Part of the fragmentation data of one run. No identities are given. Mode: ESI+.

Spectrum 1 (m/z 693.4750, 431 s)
peaks <- data.frame(mz_array = c(693.4746, 393.3018, 691.3172, 541.0228, 301.0861, 165.0917, 80.9468, 104.0528, 200.1235, 115.0809, 615.7205, 256.0404, 123.0810, 124.0827, 149.0196, 348.1720, 504.2985, 314.1573),
  intensity_array = c(10000, 1189, 1166, 833, 822, 811, 800, 800, 778, 767, 767, 733, 722, 711, 700, 700, 700, 677))

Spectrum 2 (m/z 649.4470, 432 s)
peaks <- data.frame(mz_array = c(649.4472, 302.1440, 301.1379, 258.1631, 134.0938, 131.8233, 348.2018, 185.1622, 487.6574, 512.1027, 311.1787, 323.2584, 284.1681, 199.0788, 339.9612, 131.0462, 183.1121, 222.1361),
  intensity_array = c(10000, 845, 712, 622, 601, 594, 559, 503, 489, 489, 482, 482, 475, 468, 454, 433, 433, 433))

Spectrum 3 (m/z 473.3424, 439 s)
peaks <- data.frame(mz_array = c(473.3420, 127.1235, 153.0969, 133.0861, 136.0606, 413.1540, 255.1125, 328.2406, 111.1133, 253.1004, 273.1719, 345.2186, 391.3175, 181.0147, 116.0682, 267.1117, 104.0731, 213.0730),
  intensity_array = c(10000, 880, 867, 844, 786, 786, 762, 762, 739, 727, 727, 727, 727, 715, 703, 703, 680, 680))

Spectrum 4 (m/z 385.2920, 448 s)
peaks <- data.frame(mz_array = c(385.2899, 327.2282, 328.2297, 129.0649, 84.0812, 341.2523, 131.0826, 232.0927, 182.0779, 114.0873, 255.1474, 382.4308, 123.1148, 113.9833, 324.3251, 247.1180, 333.0368, 121.1025),
  intensity_array = c(10000, 1832, 1685, 1172, 1064, 1051, 997, 997, 984, 916, 916, 916, 889, 862, 822, 809, 795, 782))

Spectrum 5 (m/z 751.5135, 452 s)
peaks <- data.frame(mz_array = c(751.5176, 205.1045, 115.0852, 200.9509, 357.0552, 283.2581, 721.3202, 319.2137, 135.0862, 285.1035, 504.7116, 146.9067, 219.1537, 284.1343, 287.1275, 387.7629, 422.3026, 327.2238),
  intensity_array = c(10000, 1494, 1219, 1219, 1204, 1158, 1097, 1052, 1036, 991, 945, 930, 930, 930, 930, 915, 915, 900))

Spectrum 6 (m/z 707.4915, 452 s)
peaks <- data.frame(mz_array = c(707.4898, 327.2315, 177.1046, 391.2858, 405.2606, 607.7311, 229.1584, 429.0694, 669.3028, 363.1393, 325.1873, 101.0555, 210.1150, 427.3008, 519.8230, 323.2501, 135.0908, 578.8192),
  intensity_array = c(10000, 936, 518, 497, 482, 444, 407, 376, 365, 360, 355, 339, 339, 328, 323, 312, 307, 307))

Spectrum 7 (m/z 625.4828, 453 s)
peaks <- data.frame(mz_array = c(622.0284, 623.0301, 327.2285, 540.0058, 477.9894, 541.0067, 558.0169, 475.9978),
  intensity_array = c(10000, 5000, 1458, 1272, 651, 637, 556, 421))

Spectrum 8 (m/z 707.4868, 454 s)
peaks <- data.frame(mz_array = c(707.4812, 327.2239, 143.0934, 292.2427, 158.9578, 385.0979, 205.0972, 670.4448, 166.0840, 622.0225, 325.2186, 135.1231, 321.2368, 279.0974, 315.1814, 705.4738, 210.1150, 421.2289),
  intensity_array = c(10000, 2781, 1462, 1354, 1335, 1300, 1282, 1263, 1246, 1246, 1227, 1209, 1191, 1137, 1137, 1137, 1119, 1119))

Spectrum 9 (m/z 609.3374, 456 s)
peaks <- data.frame(mz_array = c(609.3408, 327.2296, 328.2291, 301.1465, 166.0891, 309.2021, 147.0267, 176.9935, 102.0711, 349.2334, 169.0637, 321.2554, 133.0905, 523.4685, 295.2134, 314.2963, 329.2484, 529.1596),
  intensity_array = c(10000, 2163, 629, 482, 470, 470, 453, 453, 441, 429, 423, 417, 406, 394, 388, 382, 376, 376))

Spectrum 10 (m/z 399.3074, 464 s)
peaks <- data.frame(mz_array = c(399.3054, 95.0897, 115.9632, 269.9354, 81.0701, 217.1045, 117.9613, 177.0807, 149.9843, 301.2030, 348.9769, 323.8256, 107.0855, 116.9714, 266.9197, 181.0760, 191.0008, 341.1896),
  intensity_array = c(10000, 1357, 1012, 1012, 826, 708, 666, 666, 582, 573, 573, 565, 557, 557, 557, 548, 540, 523))

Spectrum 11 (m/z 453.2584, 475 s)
peaks <- data.frame(mz_array = c(453.2572, 53.9420, 337.9702, 130.0514, 225.0766, 450.0596, 176.0429, 172.1143, 174.0075, 134.0417, 352.9805, 391.3528, 433.2879, 449.3219, 335.2496, 353.1075, 311.2591, 234.1291),
  intensity_array = c(10000, 1586, 1586, 1447, 1237, 1219, 1150, 1132, 1132, 1097, 1063, 1063, 1046, 1028, 1011, 1011, 993, 975))

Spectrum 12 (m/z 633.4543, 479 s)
peaks <- data.frame(mz_array = c(633.4556, 327.2301, 352.2571, 301.1410, 89.0631, 164.9205, 283.2711, 351.2428, 353.2547, 257.1450, 630.4260, 128.8256, 170.9972, 178.0449, 330.2416, 349.2927, 391.2778, 247.9374),
  intensity_array = c(10000, 854, 621, 572, 457, 446, 403, 403, 403, 381, 370, 365, 349, 349, 349, 349, 349, 343))

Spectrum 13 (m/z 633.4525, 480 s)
peaks <- data.frame(mz_array = c(633.4536, 327.2279, 351.2540, 305.2461, 328.2339, 287.2514, 414.4231, 559.4625, 299.1986, 146.9206, 163.1155, 227.1018, 271.0370, 297.1015, 345.2458, 125.0298, 209.1306, 271.1844),
  intensity_array = c(10000, 1266, 1199, 504, 479, 455, 443, 436, 418, 399, 399, 399, 399, 393, 393, 381, 381, 381))

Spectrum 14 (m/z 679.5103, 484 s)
peaks <- data.frame(mz_array = c(351.2491, 352.2536, 305.2443, 677.4727, 349.2723, 353.2629, 350.2666),
  intensity_array = c(10000, 3232, 1334, 858, 822, 615, 434))

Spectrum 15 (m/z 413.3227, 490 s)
peaks <- data.frame(mz_array = c(413.3232, 119.0835, 123.0794, 411.3333, 222.8148, 98.1040, 235.1369, 221.9789, 239.2513, 238.0659, 183.1389, 287.8421, 123.1258, 130.0650, 136.0629, 269.1132, 132.0995, 268.2010),
  intensity_array = c(10000, 1171, 934, 873, 760, 750, 729, 698, 698, 688, 667, 667, 637, 637, 606, 606, 595, 585))

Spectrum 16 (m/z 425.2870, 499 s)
peaks <- data.frame(mz_array = c(425.2852, 193.0171, 377.2743, 97.0594, 185.1403, 362.0228, 338.2405, 234.1746, 277.2641, 407.3080, 215.0185, 423.2836, 174.9973, 201.1228, 212.1455, 290.2617, 193.0475, 238.0475),
  intensity_array = c(10000, 790, 780, 769, 759, 726, 705, 684, 684, 684, 630, 630, 609, 609, 609, 598, 577, 577))

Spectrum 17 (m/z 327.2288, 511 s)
peaks <- data.frame(mz_array = c(327.2291, 153.1042, 109.0984, 133.0978, 208.2405, 119.0899, 93.0729, 148.0843, 189.1838, 325.2118, 253.1255, 325.1756, 94.0728, 111.1174, 172.1246, 309.2213, 188.0782, 149.1238),
  intensity_array = c(10000, 1294, 1199, 1199, 1183, 1057, 1010, 1010, 1010, 1010, 994, 994, 978, 978, 978, 978, 962, 931))

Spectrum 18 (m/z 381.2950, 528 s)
peaks <- data.frame(mz_array = c(93.0710, 135.1218, 303.3023, 128.1091, 321.3149, 338.3422, 177.1573, 102.0670, 327.8188, 280.2972, 214.2522, 295.1483, 97.1043, 339.2316, 111.1194, 100.0786, 149.1332, 79.0550),
  intensity_array = c(10000, 9932, 9072, 7812, 6890, 6621, 5962, 5430, 5430, 5166, 4966, 4900, 4834, 4768, 4702, 4570, 4570, 4370))

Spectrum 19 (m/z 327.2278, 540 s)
peaks <- data.frame(mz_array = c(327.2255, 149.1357, 79.0549, 172.1217, 151.0840, 284.2901, 123.0814, 153.1408, 325.2145, 194.1839, 279.1069, 267.1630, 117.0895, 261.8934, 185.1345, 204.1529, 159.1163, 197.0948),
  intensity_array = c(10000, 1648, 1467, 1449, 1377, 1377, 1322, 1305, 1287, 1177, 1177, 1160, 1141, 1123, 1105, 1105, 1087, 1069))

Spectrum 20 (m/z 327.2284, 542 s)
peaks <- data.frame(mz_array = c(327.2258, 85.0663, 117.9622, 325.2127, 98.9847, 144.0459, 213.1133, 240.8956, 136.0836, 149.1299, 150.0280, 105.0383, 137.0057, 153.1384, 185.0942, 197.1340, 217.8958, 273.1189),
  intensity_array = c(10000, 2025, 1635, 1456, 1315, 1243, 1226, 1208, 1172, 1155, 1155, 1136, 1136, 1136, 1136, 1136, 1136, 1119))

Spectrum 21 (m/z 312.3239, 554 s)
peaks <- data.frame(mz_array = c(312.3207, 310.3070, 105.0727, 95.0854, 181.0956, 169.0656, 294.3080, 270.1534, 271.1933, 285.2937, 99.0747, 266.2989, 100.0724, 241.1541, 106.0734, 114.0571, 121.1001, 186.1877),
  intensity_array = c(10000, 2839, 1411, 1361, 1259, 1241, 1241, 1174, 1174, 1174, 1157, 1140, 1122, 1122, 1105, 1088, 1088, 1088))

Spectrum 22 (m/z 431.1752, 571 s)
peaks <- data.frame(mz_array = c(431.1746, 415.1419, 429.3199, 416.1509, 210.9826, 212.1072, 417.1450, 198.9884, 151.0350, 417.1987, 427.1393, 94.0648, 355.3810, 429.1877, 391.2844, 245.1254, 134.0735, 183.1222),
  intensity_array = c(10000, 1737, 872, 768, 631, 618, 553, 501, 475, 436, 429, 423, 423, 416, 410, 403, 397, 397))

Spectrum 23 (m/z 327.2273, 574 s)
peaks <- data.frame(mz_array = c(327.2273, 256.2633, 325.2027, 96.0882, 137.0962, 145.0683, 85.0992, 130.1212, 218.0362, 114.1017, 109.1063, 192.8841, 111.1149, 150.1397, 153.1381, 297.1932, 211.1731, 92.0553),
  intensity_array = c(10000, 2355, 1416, 1311, 1147, 1133, 1118, 1103, 1103, 1088, 1043, 1043, 1028, 1013, 1013, 1013, 984, 954))

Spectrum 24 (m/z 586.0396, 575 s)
peaks <- data.frame(mz_array = c(558.0171, 476.0012, 495.9833, 219.1673, 305.1800, 559.0236, 582.9103, 455.9826, 413.9817, 314.9511, 494.0070, 163.0288, 98.0584, 277.1341, 138.9480, 327.2238, 433.9944, 288.9381),
  intensity_array = c(10000, 2539, 1904, 1578, 1578, 1548, 1362, 1346, 1270, 1223, 1223, 1146, 1115, 1099, 1006, 1006, 1006, 991))

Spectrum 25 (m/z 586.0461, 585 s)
peaks <- data.frame(mz_array = c(558.0146, 586.0403, 559.0178, 475.9858, 331.9436, 391.9768, 290.0068, 537.9957, 455.9710, 135.0811, 477.0033, 247.7207, 557.9104, 254.1123, 207.9904, 269.9346, 141.1214, 327.9620),
  intensity_array = c(10000, 3799, 1771, 1666, 1532, 1456, 1442, 1396, 1186, 1126, 1111, 1096, 1021, 976, 946, 946, 931, 901))

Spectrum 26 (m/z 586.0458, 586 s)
peaks <- data.frame(mz_array = c(558.0110, 586.0421, 475.9859, 455.9810, 331.9470, 559.0046, 329.9589, 287.9423, 170.9733, 127.9940, 138.0567, 496.0026, 131.0320, 476.9817, 188.0258, 539.3529, 205.0909, 179.8551),
  intensity_array = c(10000, 5771, 3699, 2646, 2245, 1785, 1641, 1338, 1194, 1166, 1166, 1079, 1050, 1050, 1036, 1022, 1007, 978))

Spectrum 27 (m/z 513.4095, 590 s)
peaks <- data.frame(mz_array = c(513.4108, 511.3914, 325.2391, 336.0859, 175.0782, 168.9236, 199.2098, 294.0524, 153.0914, 290.8333, 303.2357, 343.2331, 318.7948, 409.1380, 283.2697, 315.1875, 471.1822, 165.0604),
  intensity_array = c(10000, 1029, 698, 680, 637, 627, 627, 602, 593, 593, 576, 576, 567, 567, 558, 558, 558, 549))

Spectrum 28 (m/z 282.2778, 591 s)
peaks <- data.frame(mz_array = c(169.1036, 177.1358, 107.0865, 215.1314, 185.1301, 95.0913, 170.1074, 242.1616, 127.0490, 173.0956, 125.0939, 143.0841, 153.1160, 210.0970, 163.1506, 116.9754, 126.0941, 177.0564),
  intensity_array = c(10000, 9761, 9442, 8002, 7524, 6881, 6881, 6722, 6164, 6164, 6079, 5999, 5999, 5999, 5919, 5840, 5680, 5680))

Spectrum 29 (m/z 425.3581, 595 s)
peaks <- data.frame(mz_array = c(425.3559, 172.9962, 341.2181, 259.1371, 370.2331, 312.3180, 84.0428, 161.1258, 175.0152, 180.0258, 70.0567, 367.3549, 381.2332, 165.0941, 422.3013, 423.3109, 136.0696, 158.1523),
  intensity_array = c(10000, 895, 859, 847, 847, 823, 811, 776, 776, 776, 764, 740, 740, 728, 728, 716, 704, 704))

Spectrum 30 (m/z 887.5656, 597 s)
peaks <- data.frame(mz_array = c(887.5678, 145.0481, 111.1160, 370.2678, 389.2826, 388.2794, 207.2151, 369.2636, 726.5236, 225.2200, 725.5112, 317.2517, 144.0384, 146.0529, 240.1460, 110.0301, 387.2725, 136.9286),
  intensity_array = c(10000, 173, 157, 147, 146, 127, 121, 121, 117, 104, 99, 95, 89, 88, 86, 85, 83, 82))

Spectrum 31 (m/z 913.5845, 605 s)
peaks <- data.frame(mz_array = c(913.5812, 751.5374, 370.2639, 387.2708, 322.6564, 294.1242, 369.2622, 351.2600, 911.4792, 332.2745, 359.2565, 323.1600, 111.1171, 596.9241, 389.2944, 95.0817, 350.2586, 151.1553),
  intensity_array = c(10000, 492, 453, 390, 274, 231, 225, 218, 215, 211, 208, 202, 195, 195, 192, 188, 188, 185))

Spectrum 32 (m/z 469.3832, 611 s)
peaks <- data.frame(mz_array = c(469.3827, 466.5401, 233.1259, 289.1717, 297.2039, 351.8863, 447.2713, 255.1658, 132.0986, 419.1827, 467.5340, 139.0771, 408.1381, 302.1486, 109.0982, 229.1941, 330.2379, 393.3481),
  intensity_array = c(10000, 965, 893, 842, 832, 811, 811, 801, 729, 709, 709, 698, 698, 688, 677, 626, 626, 626))

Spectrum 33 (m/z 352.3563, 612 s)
peaks <- data.frame(mz_array = c(352.3545, 86.0960, 82.9457, 284.3005, 109.0961, 156.1405, 350.2178, 350.2811, 77.0198, 84.0462, 306.2453, 149.1260, 121.1112, 145.1014, 177.1307, 98.0900, 309.1858, 161.1386),
  intensity_array = c(10000, 1064, 1037, 997, 958, 944, 944, 905, 891, 878, 878, 864, 851, 851, 851, 838, 838, 811))

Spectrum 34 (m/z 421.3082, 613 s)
peaks <- data.frame(mz_array = c(421.3087, 365.2453, 366.2484, 309.1827, 419.2880, 245.2308, 367.2508, 321.1459, 288.1922, 253.1197, 363.6719, 393.9633, 242.1155, 173.1350, 221.0515, 262.9624, 153.1260, 180.0767),
  intensity_array = c(10000, 1531, 897, 863, 417, 296, 272, 245, 229, 224, 201, 190, 185, 182, 179, 179, 174, 174))

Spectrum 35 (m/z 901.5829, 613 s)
peaks <- data.frame(mz_array = c(901.5817, 370.2603, 387.2762, 225.2231, 739.5302, 313.2605, 123.1078, 388.2686, 740.5361, 314.2675, 793.7437, 389.2820, 850.7098, 538.4491, 125.1185, 899.1976, 690.0084, 404.3040),
  intensity_array = c(10000, 342, 228, 210, 204, 193, 185, 179, 175, 149, 149, 139, 130, 128, 126, 124, 122, 118))

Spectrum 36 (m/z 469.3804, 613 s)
peaks <- data.frame(mz_array = c(469.3817, 467.5302, 139.1099, 243.1341, 192.1808, 426.3751, 95.0856, 211.1415, 119.0528, 301.1611, 135.0789, 136.0301, 244.2357, 137.1219, 165.1295, 467.2731, 97.0768, 246.1062),
  intensity_array = c(10000, 1532, 995, 969, 955, 930, 916, 916, 877, 877, 851, 825, 812, 786, 786, 772, 759, 746))

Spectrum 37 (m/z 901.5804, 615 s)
peaks <- data.frame(mz_array = c(901.5826, 371.2705, 370.2632, 369.2646, 137.1315, 225.2211, 739.5267, 740.5356, 388.2707, 151.1425, 551.3243, 223.2119, 571.2908, 733.8698, 387.2664, 652.3369, 129.0406, 209.2181),
  intensity_array = c(10000, 225, 215, 188, 177, 147, 140, 132, 115, 112, 111, 99, 97, 88, 87, 87, 86, 84))

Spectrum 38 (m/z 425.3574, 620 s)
peaks <- data.frame(mz_array = c(425.3581, 423.2090, 158.0974, 328.2216, 180.9891, 123.0791, 189.1233, 259.2238, 134.9889, 123.1232, 128.1134, 141.0815, 341.2661, 102.0910, 130.9935, 168.0028, 170.9943, 195.1211),
  intensity_array = c(10000, 1331, 1296, 1261, 1243, 1173, 1138, 1138, 1121, 1068, 1068, 1068, 1068, 1051, 1033, 1033, 1033, 1033))

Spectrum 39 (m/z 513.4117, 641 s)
peaks <- data.frame(mz_array = c(513.4092, 256.2548, 469.3692, 283.2603, 287.1725, 426.7968, 511.1758, 209.0826, 160.9800, 132.1017, 487.8364, 173.0542, 291.9335, 336.7987, 158.9596, 399.2446, 287.0769, 199.1375),
  intensity_array = c(10000, 1827, 1477, 1177, 1164, 1101, 964, 951, 914, 864, 864, 814, 801, 801, 776, 776, 764, 739))

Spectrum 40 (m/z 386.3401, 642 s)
peaks <- data.frame(mz_array = c(386.3398, 123.1224, 97.1044, 339.3430, 135.1156, 215.1350, 281.1900, 372.3241, 245.1752, 282.2075, 286.1380, 259.1218, 197.1174, 269.1033, 339.1805, 327.1608, 330.2673, 286.2120),
  intensity_array = c(10000, 945, 893, 810, 800, 789, 748, 748, 696, 696, 685, 675, 665, 665, 665, 654, 654, 644))

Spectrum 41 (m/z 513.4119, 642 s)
peaks <- data.frame(mz_array = c(513.4091, 469.3802, 256.2724, 251.1496, 90.9735, 165.0609, 470.3728, 287.1699, 453.7820, 155.0954, 239.1069, 295.0904, 113.0915, 426.8034, 234.1319, 240.0604, 426.2206, 471.3853),
  intensity_array = c(10000, 2474, 1586, 1498, 1428, 1359, 1306, 1272, 1237, 1219, 1167, 1115, 1097, 1097, 1080, 1028, 1028, 1011))

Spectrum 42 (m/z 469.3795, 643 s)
peaks <- data.frame(mz_array = c(469.3826, 287.1707, 174.9895, 104.9732, 156.1393, 467.4138, 395.2234, 301.1789, 201.0011, 402.8430, 310.1481, 152.9984, 191.1052, 429.2833, 120.0854, 399.0738, 124.1180, 240.0326),
  intensity_array = c(10000, 2688, 997, 856, 846, 846, 786, 715, 705, 674, 665, 645, 634, 634, 624, 624, 614, 614))

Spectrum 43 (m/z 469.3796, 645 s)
peaks <- data.frame(mz_array = c(469.3857, 287.1762, 466.5336, 227.1738, 269.1458, 173.9917, 235.0758, 269.1099, 209.0732, 85.1086, 104.9733, 159.0038, 301.2101, 353.2455, 167.1026, 283.2772, 329.1844, 291.2378),
  intensity_array = c(10000, 2161, 1437, 663, 663, 653, 653, 653, 643, 633, 623, 623, 603, 603, 593, 593, 593, 583))

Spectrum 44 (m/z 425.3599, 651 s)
peaks <- data.frame(mz_array = c(425.3591, 142.9977, 203.0205, 185.0073, 187.0052, 183.0528, 126.9778, 118.9815, 167.0368, 223.1047, 190.9998, 199.0001, 177.0041, 341.1844, 158.9966, 115.9642, 123.1213, 189.0077),
  intensity_array = c(10000, 2942, 2812, 2737, 2737, 2384, 2346, 2290, 2197, 2161, 1937, 1899, 1881, 1863, 1807, 1787, 1694, 1694))

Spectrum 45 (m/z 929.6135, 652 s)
peaks <- data.frame(mz_array = c(929.6174, 415.3060, 473.1447, 837.9012, 331.2001, 850.9437, 328.2872, 177.1681, 564.2498, 846.6177, 268.9828, 320.2160, 383.2902, 768.5795, 387.2073, 402.2885, 635.1165, 217.0285),
  intensity_array = c(10000, 561, 462, 432, 413, 370, 364, 352, 339, 333, 308, 308, 308, 308, 302, 302, 302, 296))

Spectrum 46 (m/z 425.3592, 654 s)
peaks <- data.frame(mz_array = c(425.3574, 174.9913, 181.0520, 195.0600, 170.9975, 185.0530, 187.0038, 153.0192, 339.1944, 116.9897, 177.0035, 200.9960, 157.0219, 201.0197, 176.9832, 140.9864, 191.0229, 172.9919),
  intensity_array = c(10000, 2395, 2096, 1737, 1647, 1632, 1556, 1512, 1512, 1467, 1377, 1348, 1317, 1302, 1288, 1257, 1257, 1227))

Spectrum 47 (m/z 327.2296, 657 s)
peaks <- data.frame(mz_array = c(327.2287, 115.9639, 325.2126, 233.9006, 192.8718, 217.8841, 261.8948, 215.8869, 220.8642, 230.8684, 235.8960, 216.8985, 234.8965, 236.9017, 210.8851, 121.1005, 126.9681, 232.8596),
  intensity_array = c(10000, 2507, 2330, 1929, 1864, 1864, 1724, 1649, 1603, 1240, 1165, 1100, 1053, 1025, 1006, 997, 969, 960))

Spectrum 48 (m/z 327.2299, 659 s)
peaks <- data.frame(mz_array = c(327.2285, 118.9672, 215.8893, 233.8987, 325.2130, 243.8855, 220.8735, 247.0237, 217.8806, 115.9670, 230.8681, 238.8806, 263.0446, 228.8968, 194.8721, 261.8954, 192.8751, 245.8833),
  intensity_array = c(10000, 3125, 3071, 2976, 2773, 2625, 2273, 2124, 2084, 2003, 2003, 1990, 1854, 1841, 1786, 1678, 1597, 1570))

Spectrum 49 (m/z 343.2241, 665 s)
peaks <- data.frame(mz_array = c(343.2264, 189.9613, 133.1045, 341.2691, 183.0395, 215.1703, 263.0406, 145.1039, 327.2008, 227.9927, 284.9091, 174.9852, 257.0402, 341.2062, 260.1087, 152.9740, 269.0580, 297.1808),
  intensity_array = c(10000, 1929, 1774, 1730, 1663, 1530, 1464, 1420, 1420, 1396, 1353, 1331, 1331, 1309, 1241, 1219, 1219, 1219))

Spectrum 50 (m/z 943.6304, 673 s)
peaks <- data.frame(mz_array = c(943.6310, 398.2945, 940.4787, 781.6125, 351.0004, 252.2505, 781.5612, 926.2079, 161.1290, 416.3237, 599.2254, 869.1727, 566.5237, 741.3710, 275.0380, 599.3665, 417.3090, 926.3774),
  intensity_array = c(10000, 875, 490, 482, 445, 393, 386, 386, 378, 371, 371, 371, 363, 349, 334, 327, 319, 319))

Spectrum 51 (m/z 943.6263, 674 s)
peaks <- data.frame(mz_array = c(943.6330, 186.9950, 397.3212, 599.3178, 781.5291, 397.2815, 398.3055, 417.3220, 397.3568, 516.8367, 690.6110, 399.3087, 723.9497, 443.1706, 823.5447, 492.2636, 925.3793, 287.2760),
  intensity_array = c(10000, 496, 423, 408, 394, 379, 379, 379, 372, 372, 364, 357, 357, 343, 343, 313, 313, 299))

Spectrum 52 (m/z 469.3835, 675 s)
peaks <- data.frame(mz_array = c(469.3806, 185.0070, 201.0008, 467.3795, 467.0811, 335.1537, 462.7694, 183.0378, 312.2911, 261.1129, 152.9863, 174.9898, 359.1980, 148.1255, 306.2855, 186.9922, 246.0726, 297.1316),
  intensity_array = c(10000, 777, 767, 767, 728, 718, 708, 679, 668, 649, 629, 629, 620, 610, 610, 590, 590, 590))

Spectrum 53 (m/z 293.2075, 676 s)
peaks <- data.frame(mz_array = c(115.9644, 117.9601, 229.9545, 119.9559, 133.9760, 116.9672, 247.9647, 211.9446, 231.9528, 129.9948, 76.9328, 118.9674, 194.0514, 79.8773, 217.1780, 100.0708, 164.1175, 163.1056),
  intensity_array = c(10000, 6631, 2024, 1346, 1154, 1144, 1053, 1022, 952, 941, 789, 749, 739, 729, 718, 678, 678, 668))

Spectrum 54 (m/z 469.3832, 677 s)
peaks <- data.frame(mz_array = c(469.3835, 337.1660, 185.0056, 301.1413, 189.0036, 466.5375, 199.0037, 204.0265, 186.0421, 467.5452, 339.1758, 172.9890, 187.0031, 367.3296, 139.0024, 314.1344, 158.9779, 157.0161),
  intensity_array = c(10000, 1377, 1213, 1115, 994, 940, 896, 820, 787, 787, 776, 743, 710, 710, 699, 699, 688, 677))

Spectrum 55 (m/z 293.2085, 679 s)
peaks <- data.frame(mz_array = c(115.9643, 117.9595, 119.9543, 133.9773, 211.9484, 229.9589, 291.1850, 213.9417, 125.9559, 118.9685, 105.9859, 122.9692, 177.1417, 223.0345, 144.0580, 213.9036, 131.9693, 116.9716),
  intensity_array = c(10000, 7134, 1619, 1465, 906, 865, 760, 679, 623, 615, 591, 583, 583, 583, 550, 542, 518, 502))

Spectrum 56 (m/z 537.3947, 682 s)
peaks <- data.frame(mz_array = c(537.3946, 535.3234, 363.7893, 84.0866, 301.1757, 420.4869, 426.7956, 307.0233, 369.2635, 379.7610, 91.0001, 341.2155, 439.3414, 174.8685, 249.1032, 408.7736, 311.8521, 325.2139),
  intensity_array = c(10000, 1394, 396, 323, 297, 293, 275, 271, 264, 264, 260, 260, 260, 257, 257, 257, 246, 242))

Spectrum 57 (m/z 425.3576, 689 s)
peaks <- data.frame(mz_array = c(425.3564, 189.0064, 184.9863, 199.0255, 167.0347, 174.9899, 173.0130, 170.9912, 203.0248, 185.0104, 201.0042, 199.0061, 116.9827, 195.0651, 185.0672, 169.0242, 237.1155, 191.0037),
  intensity_array = c(10000, 5728, 3696, 3201, 3088, 2959, 2705, 2639, 2416, 2240, 2208, 1936, 1904, 1904, 1760, 1729, 1696, 1648))

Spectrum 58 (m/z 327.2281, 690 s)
peaks <- data.frame(mz_array = c(327.2279, 233.9014, 215.8903, 238.8811, 220.8706, 210.8824, 243.8868, 232.8564, 261.9011, 240.8778, 117.9777, 325.2154, 202.8660, 235.8941, 230.8934, 217.8876, 230.8664, 251.9195),
  intensity_array = c(10000, 2351, 2141, 2076, 1445, 1357, 1309, 1284, 1284, 1236, 921, 912, 905, 881, 840, 832, 824, 727))

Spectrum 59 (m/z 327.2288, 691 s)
peaks <- data.frame(mz_array = c(327.2293, 233.9009, 325.2127, 243.8860, 220.8723, 238.8794, 192.8746, 215.8898, 217.8904, 230.8696, 115.9629, 210.8864, 203.8679, 211.8839, 263.8935, 212.8821, 244.8974, 228.8901),
  intensity_array = c(10000, 4326, 3767, 2976, 2391, 2391, 2227, 2048, 1985, 1718, 1666, 1387, 1349, 1335, 1311, 1183, 1183, 1094))

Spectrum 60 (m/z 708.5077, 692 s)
peaks <- data.frame(mz_array = c(607.3867, 551.3283, 663.4539, 495.2650, 608.3898, 664.4545, 552.3250, 496.2709, 439.2013, 609.4006, 291.2282, 553.3314, 708.4977, 665.4712, 329.2281, 383.1255, 495.3422, 666.4606),
  intensity_array = c(10000, 9233, 9028, 8638, 4656, 4385, 3918, 2183, 1959, 1381, 1324, 1288, 1008, 952, 942, 914, 793, 765))

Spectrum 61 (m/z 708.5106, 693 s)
peaks <- data.frame(mz_array = c(495.2645, 607.3877, 551.3276, 663.4506, 664.4466, 608.3906, 552.3287, 496.2744, 439.1942, 609.3953, 665.4545, 247.2010, 553.3286, 497.2652, 440.2086, 383.1361, 437.1923, 416.9847),
  intensity_array = c(10000, 9878, 9048, 8477, 5332, 4929, 4250, 3699, 2568, 2231, 2051, 1066, 1066, 1025, 968, 960, 828, 763))

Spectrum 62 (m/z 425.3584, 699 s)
peaks <- data.frame(mz_array = c(425.3596, 158.9972, 177.0030, 189.0044, 171.0002, 185.0120, 198.9963, 164.9870, 173.0071, 141.9899, 174.9877, 199.0292, 186.0128, 160.9878, 195.0688, 255.0807, 184.9812, 152.9985),
  intensity_array = c(10000, 6401, 2986, 2761, 2369, 2369, 2351, 2332, 2052, 1996, 1940, 1921, 1885, 1865, 1847, 1754, 1698, 1660))

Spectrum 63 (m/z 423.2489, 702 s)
peaks <- data.frame(mz_array = c(203.0116, 173.0033, 189.0054, 181.0507, 128.9882, 170.9915, 184.9868, 378.2237, 153.0260, 169.0089, 227.0550, 116.9686, 174.9911, 158.9941, 321.1367, 421.2197, 100.9756, 101.0735),
  intensity_array = c(10000, 9941, 9824, 8486, 7793, 7793, 7676, 7617, 7095, 6162, 6104, 5933, 5522, 5000, 5000, 4941, 4883, 4883))

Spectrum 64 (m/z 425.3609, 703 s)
peaks <- data.frame(mz_array = c(425.3643, 185.0072, 199.0240, 176.9857, 189.0046, 173.0156, 361.2070, 181.0554, 145.0183, 153.0266, 213.0417, 116.9728, 158.9880, 283.1119, 359.2137, 169.0034, 183.0528, 253.0912),
  intensity_array = c(10000, 5063, 4531, 2717, 2379, 2185, 2103, 1813, 1764, 1731, 1666, 1602, 1570, 1554, 1521, 1423, 1407, 1392))

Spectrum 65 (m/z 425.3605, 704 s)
peaks <- data.frame(mz_array = c(425.3598, 170.9944, 158.9959, 178.9995, 198.9995, 174.9901, 176.9850, 184.9850, 132.9939, 190.9997, 173.0118, 195.0658, 145.0203, 189.0051, 203.0218, 185.0136, 377.2105, 183.0473),
  intensity_array = c(10000, 3816, 3350, 2522, 2383, 2211, 2124, 1969, 1935, 1917, 1848, 1814, 1744, 1727, 1710, 1641, 1606, 1554))

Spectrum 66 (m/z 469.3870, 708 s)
peaks <- data.frame(mz_array = c(469.3824, 167.0334, 185.0089, 176.9832, 339.1846, 141.0064, 211.0787, 429.1399, 162.9712, 165.0943, 215.0508, 120.0856, 131.0030, 174.9769, 233.0720, 186.9779, 191.0010, 466.5295),
  intensity_array = c(10000, 1410, 1322, 1283, 1004, 991, 915, 915, 902, 902, 889, 876, 876, 876, 876, 839, 826, 826))

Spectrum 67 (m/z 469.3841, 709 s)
peaks <- data.frame(mz_array = c(469.3858, 339.1857, 189.0072, 185.0122, 341.1783, 466.5315, 342.2079, 176.9881, 399.0982, 231.1006, 467.2584, 178.9799, 213.0384, 140.9945, 170.9716, 199.0250, 313.2720, 206.0265),
  intensity_array = c(10000, 1207, 1041, 947, 926, 781, 770, 739, 739, 728, 728, 718, 687, 676, 656, 656, 656, 645))

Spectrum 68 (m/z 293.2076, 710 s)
peaks <- data.frame(mz_array = c(115.9635, 117.9593, 133.9758, 158.9588, 116.9702, 126.9652, 229.9570, 119.9535, 293.2108, 216.8793, 225.9921, 128.9611, 213.9851, 163.0701, 251.1121, 252.8981, 262.1257, 115.8563),
  intensity_array = c(10000, 3938, 1930, 982, 931, 931, 922, 803, 674, 615, 589, 581, 581, 572, 572, 547, 529, 521))

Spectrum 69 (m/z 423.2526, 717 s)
peaks <- data.frame(mz_array = c(173.0101, 421.2342, 174.9921, 187.0248, 185.0097, 199.0279, 177.0021, 187.0014, 146.9820, 160.9901, 195.0618, 158.9942, 141.0004, 189.0083, 116.9698, 184.9797, 183.0511, 169.0556),
  intensity_array = c(10000, 9341, 8188, 7910, 6924, 6870, 6704, 6592, 6318, 6318, 6152, 5933, 5493, 5386, 5273, 5166, 4890, 4614))

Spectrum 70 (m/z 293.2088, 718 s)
peaks <- data.frame(mz_array = c(115.9633, 117.9584, 119.9571, 247.9658, 116.9649, 211.9447, 229.9568, 133.9745, 123.0796, 130.9849, 135.9449, 179.1184, 151.0723, 193.1638, 118.9714, 126.9645, 158.9695, 133.9245),
  intensity_array = c(10000, 5244, 2023, 1437, 1232, 1160, 1016, 965, 790, 760, 750, 698, 677, 677, 667, 667, 657, 637))

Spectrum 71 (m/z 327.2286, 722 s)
peaks <- data.frame(mz_array = c(327.2278, 210.8844, 115.9662, 215.8893, 233.8999, 228.8950, 243.8813, 220.8682, 116.9751, 212.8775, 238.8774, 261.8932, 216.8880, 230.8765, 192.8732, 100.9576, 325.2104, 253.9066),
  intensity_array = c(10000, 2512, 1558, 1494, 1344, 1320, 1311, 1224, 1105, 1097, 1065, 1017, 1002, 1002, 978, 906, 891, 763))

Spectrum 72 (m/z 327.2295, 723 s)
peaks <- data.frame(mz_array = c(327.2274, 215.8875, 230.8644, 115.9646, 233.8954, 216.8884, 210.8817, 212.8794, 238.8817, 192.8707, 235.8959, 256.8839, 240.8805, 239.8751, 243.8890, 251.9089, 222.8617, 325.2105),
  intensity_array = c(10000, 2147, 1520, 1469, 1373, 1066, 1023, 1008, 964, 957, 950, 942, 884, 862, 818, 796, 789, 738))

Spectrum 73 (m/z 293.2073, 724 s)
peaks <- data.frame(mz_array = c(115.9648, 117.9600, 119.9548, 116.9694, 211.9451, 231.9523, 76.9311, 195.9634, 125.9621, 229.9555, 132.9600, 193.1608, 203.1745, 247.9735, 249.9671, 78.9297, 106.0043, 176.1537),
  intensity_array = c(10000, 4844, 1775, 1522, 1199, 1187, 1151, 1067, 995, 995, 923, 792, 792, 792, 779, 767, 720, 707))

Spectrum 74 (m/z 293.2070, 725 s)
peaks <- data.frame(mz_array = c(115.9652, 117.9595, 116.9667, 119.9537, 213.9337, 211.9425, 133.9765, 251.8782, 95.0839, 217.1165, 144.9853, 136.0839, 118.9673, 208.8436, 247.2054, 198.8647, 264.1189, 135.9666),
  intensity_array = c(10000, 6978, 4055, 1447, 1361, 1218, 1132, 1132, 1017, 974, 945, 931, 917, 917, 903, 888, 874, 845))

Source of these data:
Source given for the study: environmental samples
Instrument: maXis
Preparation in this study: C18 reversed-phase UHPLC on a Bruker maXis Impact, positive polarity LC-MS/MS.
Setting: cave
Material: bacterial isolate
Title: Cave Bacteria Metabolic Profiling
Tags: Cave Bacteria
MassIVE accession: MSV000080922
